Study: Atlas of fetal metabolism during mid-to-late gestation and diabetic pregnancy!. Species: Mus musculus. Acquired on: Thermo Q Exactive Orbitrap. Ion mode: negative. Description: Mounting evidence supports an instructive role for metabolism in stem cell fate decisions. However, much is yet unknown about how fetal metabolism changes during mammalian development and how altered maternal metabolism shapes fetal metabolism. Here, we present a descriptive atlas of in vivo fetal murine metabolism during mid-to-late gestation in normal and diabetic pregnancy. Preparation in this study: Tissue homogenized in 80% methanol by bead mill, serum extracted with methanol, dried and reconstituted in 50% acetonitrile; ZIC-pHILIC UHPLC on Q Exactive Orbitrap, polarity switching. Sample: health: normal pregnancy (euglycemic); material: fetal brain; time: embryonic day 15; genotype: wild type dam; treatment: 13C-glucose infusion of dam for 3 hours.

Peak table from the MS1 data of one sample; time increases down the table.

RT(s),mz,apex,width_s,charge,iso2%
410,363.022,5.1e4,22,-,-
410,139.983,5.1e4,16,-,-
410,211.082,5.0e4,22,-,-
410,369.084,4.2e4,22,-,-
410,221.052,4.2e4,32,-,-
410,96.979,4.1e4,19,-,-
410,171.076,3.9e4,19,-,-
410,313.003,3.8e4,31,-,-
410,344.109,3.8e4,13,-,-
410,222.055,3.3e4,13,-,-
410,208.046,3.1e4,25,-,-
410,94.992,3.0e4,44,-,-
413,244.022,2.4e5,19,-,-
413,319.003,2.0e5,19,-,-
413,321.001,2.0e5,19,-,-
413,185.011,1.7e5,19,-,-
413,248.043,1.7e5,19,-,-
413,250.060,1.6e5,19,-,-
413,178.005,1.6e5,19,-,-
413,249.046,1.6e5,19,-,-
413,118.045,1.6e5,16,-,-
413,144.005,1.5e5,25,-,-
413,250.050,1.4e5,19,-,-
413,118.037,1.3e5,25,-,-
413,195.009,1.3e5,13,-,-
413,381.030,1.3e5,35,-,-
413,300.001,1.3e5,19,-,-
413,209.066,1.2e5,22,-,-
413,344.074,1.0e5,16,-,-
413,251.053,1.0e5,16,-,-
413,251.063,8.9e4,16,-,-
413,245.094,8.8e4,13,-,-
413,154.026,8.2e4,13,-,-
413,318.012,8.0e4,19,-,-
413,114.029,7.7e4,13,-,-
413,245.006,7.6e4,35,-,-
413,246.019,7.4e4,19,-,-
413,119.047,6.5e4,22,-,-
413,363.079,6.1e4,13,-,-
413,311.108,5.9e4,16,-,-
413,252.055,5.9e4,32,-,-
413,311.032,5.6e4,13,-,-
413,182.048,5.5e4,16,-,-
413,118.044,5.4e4,19,-,-
413,232.924,5.2e4,32,-,-
413,252.066,4.4e4,16,-,-
413,366.056,4.4e4,13,-,-
413,210.069,4.2e4,19,-,-
413,222.024,4.1e4,13,-,-
413,382.995,3.9e4,19,-,-
413,401.093,3.8e4,22,-,-
413,299.005,3.7e4,13,-,-
413,287.911,3.2e4,16,-,-
413,229.030,3.0e4,25,-,-
413,158.031,2.7e4,13,-,-
413,228.981,2.7e4,22,-,-
417,74.023,2.1e5,22,-,-
417,288.120,2.0e5,22,-,-
417,72.008,2.0e5,22,-,-
417,300.129,1.8e5,19,1,-
417,328.124,1.8e5,19,-,-
417,119.034,1.7e5,28,-,-
417,377.001,1.6e5,16,-,-
417,281.073,1.4e5,19,-,-
417,278.063,1.4e5,19,-,-
417,395.012,1.3e5,16,-,-
417,276.094,1.3e5,19,-,-
417,385.115,1.1e5,16,-,-
417,215.032,1.1e5,38,-,-
417,256.049,1.1e5,31,-,-
417,279.067,1.0e5,19,-,-
417,280.070,9.2e4,19,-,-
417,158.042,8.1e4,19,-,-
417,330.131,8.0e4,16,-,-
417,329.127,7.9e4,19,-,-
417,279.057,7.9e4,19,-,-
417,329.138,7.0e4,13,-,-
417,331.134,6.7e4,16,-,-
417,214.995,5.8e4,35,-,-
417,321.048,5.8e4,19,-,-
417,343.050,5.5e4,22,-,-
417,280.061,5.4e4,13,-,-
417,429.087,5.3e4,13,-,-
417,332.137,5.3e4,13,-,-
417,140.032,5.0e4,13,-,-
417,261.067,4.7e4,13,-,-
417,174.007,4.7e4,16,-,-
417,237.109,4.6e4,13,-,-
417,376.005,4.2e4,12,-,-
417,281.064,4.0e4,13,-,-
417,191.047,3.5e4,31,-,-
417,247.003,3.3e4,22,-,-
417,375.114,2.9e4,16,-,-
417,72.992,2.4e4,44,-,-
420,375.153,2.1e5,12,-,-
420,431.103,2.1e5,22,1,-
420,118.083,2.1e5,19,-,-
420,115.002,2.0e5,31,-,-
420,118.035,1.9e5,19,-,-
420,149.044,1.9e5,22,-,-
